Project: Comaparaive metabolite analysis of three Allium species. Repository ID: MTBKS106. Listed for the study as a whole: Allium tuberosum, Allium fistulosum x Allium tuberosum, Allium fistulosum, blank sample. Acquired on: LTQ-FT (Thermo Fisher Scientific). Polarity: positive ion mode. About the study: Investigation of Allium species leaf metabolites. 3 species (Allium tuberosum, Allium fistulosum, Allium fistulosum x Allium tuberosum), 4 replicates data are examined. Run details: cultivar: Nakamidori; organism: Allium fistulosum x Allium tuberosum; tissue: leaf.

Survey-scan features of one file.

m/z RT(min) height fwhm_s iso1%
315.084 34.93 1.6e4 11 -
315.088 34.96 2.5e4 25 -
142.097 34.96 2.3e4 6 -
554.176 34.96 1.8e4 12 -
810.343 34.98 2.0e4 98 -
559.468 35.01 5.7e4 11 -
810.934 35.01 4.8e4 36 -
812.418 35.01 2.9e4 42 -
1495.688 35.01 2.5e4 9 -
611.168 35.01 2.4e4 19 -
332.267 35.03 6.6e4 8 31
656.314 35.03 5.5e4 9 -
580.478 35.03 3.7e4 14 -
223.065 35.03 2.8e4 12 -
1432.968 35.03 2.3e4 11 -
609.310 35.03 2.1e4 62 -
610.305 35.03 1.8e4 85 -
811.919 35.06 8.4e4 994 -
142.097 35.06 2.1e4 8 -
378.039 35.08 3.9e4 27 -
376.032 35.08 2.5e4 13 -
362.290 35.11 3.1e4 11 -
315.089 35.11 2.9e4 12 -
1013.564 35.14 3.1e4 7 -
1103.703 35.14 2.2e4 32 -
558.586 35.16 4.3e4 29 66
1350.472 35.16 1.7e4 10 -
810.875 35.19 3.4e4 31 -
609.291 35.22 1.2e5 37 -
810.433 35.22 5.9e4 382 -
554.175 35.22 2.0e4 12 -
376.031 35.25 2.6e4 32 -
535.052 35.25 2.2e4 21 -
309.998 35.25 2.2e4 54 -
382.029 35.25 2.2e4 26 -
682.090 35.28 2.3e4 38 -
1495.689 35.31 2.1e4 13 -
415.018 35.31 2.0e4 54 -
315.097 35.34 4.9e4 30 -
1027.841 35.34 3.0e4 30 -
249.206 35.34 2.8e4 33 -
609.240 35.34 1.5e4 84 -
534.053 35.37 7.6e4 201 -
223.064 35.37 6.3e4 21 -
810.883 35.37 3.6e4 10 -
559.215 35.41 6.3e4 14 -
342.068 35.41 3.7e4 10 -
983.289 35.41 3.3e4 16 -
215.849 35.41 2.0e4 13 -
973.106 35.44 9.5e4 18 -
972.104 35.44 7.5e4 19 -
325.042 35.44 3.8e4 16 -
359.746 35.44 2.9e4 20 -
308.001 35.44 2.7e4 71 -
382.029 35.44 2.1e4 20 -
1202.195 35.44 1.8e4 18 -
1214.877 35.48 6.2e4 21 -
242.074 35.48 5.7e4 65 -
1027.591 35.48 3.1e4 32 -
539.622 35.48 2.6e4 25 -
465.127 35.48 2.4e4 47 -
1202.608 35.48 1.9e4 20 -
1201.399 35.51 4.7e4 21 -
1215.338 35.51 3.3e4 21 -
983.089 35.51 3.1e4 16 -
283.100 35.51 3.0e4 37 -
758.569 35.51 2.4e4 36 -
1201.941 35.51 1.8e4 16 -
1201.863 35.55 3.8e4 18 128
983.488 35.55 3.5e4 19 -
810.844 35.55 1.9e4 26 -
1215.086 35.55 1.8e4 21 147
489.037 35.58 2.5e4 25 -
609.071 35.58 2.0e4 48 -
242.074 35.61 4.7e4 18 -
464.130 35.61 2.8e4 89 -
142.097 35.64 3.6e4 34 -
1495.687 35.64 2.9e4 9 -
318.296 35.70 6.8e4 10 -
608.071 35.72 5.5e4 66 -
223.064 35.72 5.1e4 12 -
376.032 35.72 3.1e4 75 -
579.118 35.72 2.8e4 45 -
224.012 35.75 1.1e5 15 -
298.274 35.75 3.9e4 7 -
303.123 35.78 1.1e5 11 -
316.093 35.78 1.0e5 54 -
380.037 35.78 1.7e4 30 -
911.397 35.81 6.1e4 11 -
489.037 35.81 2.1e4 23 -
962.545 35.84 5.7e4 64 -
359.750 35.84 2.1e4 21 -
539.613 35.84 1.9e4 16 -
810.450 35.90 3.1e4 93 -
961.794 35.90 2.5e4 25 -
269.814 35.90 2.1e4 21 -
241.074 35.94 9.0e4 8 -
224.012 35.94 7.2e4 8 -
297.082 35.94 2.0e4 58 -
359.743 35.94 1.7e4 12 -
962.796 36.00 2.9e4 33 -
554.176 36.00 2.5e4 52 -
629.297 36.00 2.1e4 12 -
378.039 36.04 4.0e4 45 -
391.109 36.04 3.6e4 99 -
1056.591 36.04 3.4e4 45 -
541.281 36.07 3.1e4 22 -
599.420 36.07 1.8e4 36 -
470.357 36.07 1.6e4 47 -
269.809 36.10 1.9e4 14 -
282.101 36.13 2.1e4 21 -
316.093 36.17 1.1e5 48 -
241.075 36.17 5.7e4 13 -
380.024 36.17 1.6e4 31 -
540.947 36.20 7.3e4 59 -
317.090 36.20 6.4e4 31 -
1132.738 36.20 2.3e4 34 -
818.915 36.20 1.7e4 35 -
480.157 36.23 3.8e4 58 -
1120.729 36.23 2.1e4 27 -
515.322 36.26 1.1e5 10 -
777.300 36.26 9.9e4 10 30
379.038 36.26 9.1e4 170 -
497.311 36.26 6.5e4 10 -
266.233 36.26 4.3e4 25 -
1148.601 36.26 2.4e4 12 159
315.099 36.26 1.8e4 33 -
810.903 36.29 7.7e4 12 -
492.201 36.29 6.3e4 6 -
297.082 36.29 2.6e4 27 -
382.029 36.29 2.5e4 61 -
730.287 36.29 2.3e4 8 -
1123.680 36.32 3.7e4 23 60
1056.341 36.32 3.0e4 28 115
609.291 36.36 1.1e5 32 -
563.748 36.36 5.5e4 14 68
962.295 36.39 7.7e4 88 -
1057.093 36.39 2.3e4 21 -
810.883 36.42 2.9e4 17 -
215.849 36.42 1.7e4 7 -
1408.449 36.42 1.6e4 12 -
595.288 36.46 3.1e4 10 -
539.615 36.46 2.2e4 7 42
376.042 36.49 5.6e4 238 -
810.433 36.49 5.2e4 23 -
463.131 36.52 1.0e5 176 -
617.420 36.52 8.6e4 12 41
409.031 36.52 1.9e4 42 -
316.284 36.55 8.1e4 9 -
389.116 36.55 2.1e4 76 -
224.012 36.57 5.3e4 12 -
298.274 36.57 2.3e4 8 -
380.043 36.57 2.1e4 16 -
380.037 36.63 1.8e4 54 -
578.311 36.65 2.5e4 21 -
658.163 36.68 1.1e5 13 121
294.112 36.68 8.3e4 12 -
505.147 36.68 8.2e4 8 -
254.085 36.68 7.2e4 12 28
1123.676 36.68 5.3e4 16 82
435.063 36.68 4.6e4 15 -
254.093 36.68 3.2e4 10 -
387.180 36.71 7.6e4 10 -
378.039 36.71 5.3e4 20 -
394.037 36.71 5.3e4 15 -
810.935 36.71 4.5e4 51 -
1139.649 36.71 3.4e4 15 -
253.092 36.71 3.3e4 15 -
489.122 36.74 1.1e5 8 -
995.453 36.74 5.9e4 10 -
764.207 36.74 4.7e4 10 -
810.876 36.76 4.4e4 186 -
599.397 36.76 2.5e4 13 -
237.043 36.79 9.8e4 14 -
253.107 36.82 6.4e4 6 -
600.413 36.82 4.8e4 29 -
280.248 36.85 7.1e4 23 -
476.277 36.85 5.2e4 6 -
376.031 36.85 1.8e4 11 -
349.131 36.87 3.5e4 14 -
591.187 36.87 3.1e4 8 -
540.947 36.90 6.7e4 40 54
294.264 36.90 3.5e4 13 -
224.012 36.92 6.6e4 19 -
469.354 36.92 5.5e4 21 33
489.037 36.95 1.6e4 11 -
241.074 36.98 3.1e4 43 -
1092.068 36.98 2.3e4 21 -
694.402 37.00 3.8e4 8 -
315.089 37.00 3.3e4 61 -
317.288 37.00 2.3e4 10 -
1495.680 37.00 2.2e4 30 -
1456.760 37.00 2.0e4 9 -
207.525 37.03 6.4e4 9 -
473.080 37.03 6.3e4 6 -
336.968 37.03 5.3e4 11 -
1105.548 37.03 3.9e4 16 110
1455.756 37.03 2.8e4 15 143
309.998 37.03 2.5e4 27 -
1105.298 37.03 2.5e4 13 169
